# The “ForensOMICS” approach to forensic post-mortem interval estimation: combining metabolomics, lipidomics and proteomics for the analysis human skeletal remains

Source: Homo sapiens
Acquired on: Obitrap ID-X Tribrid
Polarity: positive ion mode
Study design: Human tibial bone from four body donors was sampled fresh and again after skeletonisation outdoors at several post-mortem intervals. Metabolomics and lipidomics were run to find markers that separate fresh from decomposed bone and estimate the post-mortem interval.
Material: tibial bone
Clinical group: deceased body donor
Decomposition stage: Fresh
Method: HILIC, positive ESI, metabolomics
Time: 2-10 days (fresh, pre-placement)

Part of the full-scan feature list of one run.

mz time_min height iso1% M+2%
735.294 7.60 9.1e4 36 -
157.108 7.62 6.0e4 - -
363.213 7.62 5.0e4 - -
164.128 7.63 2.6e5 - -
509.333 7.64 2.9e5 30 -
152.056 7.65 2.3e5 - -
140.081 7.65 8.7e4 - -
115.086 7.67 2.8e5 - -
155.092 7.68 4.9e4 - -
284.170 7.70 9.1e4 - -
335.131 7.71 3.1e5 13 -
429.244 7.71 2.8e5 19 -
256.176 7.71 2.0e5 - -
367.161 7.71 1.8e5 19 -
173.460 7.71 1.4e5 - -
296.123 7.71 8.9e4 - -
295.139 7.71 7.1e4 - -
541.272 7.71 5.8e4 - -
129.102 7.71 5.5e4 - -
358.208 7.72 3.2e5 20 -
572.231 7.73 4.1e5 22 -
595.307 7.73 2.5e5 47 -
442.240 7.73 1.6e5 - -
328.232 7.73 1.2e5 - -
603.160 7.73 9.2e4 - -
594.213 7.73 8.1e4 - -
315.213 7.73 7.6e4 - -
481.260 7.73 7.1e4 - -
640.401 7.73 6.9e4 - -
504.336 7.73 6.1e4 - -
541.308 7.73 6.1e4 - -
437.235 7.73 5.9e4 - -
568.398 7.73 5.9e4 - -
717.520 7.73 5.5e4 - -
441.197 7.73 5.2e4 - -
583.074 7.73 5.0e4 - -
864.035 7.73 5.0e4 - -
210.123 7.75 1.6e5 - -
638.323 7.75 5.7e4 - -
946.151 7.75 5.5e4 - -
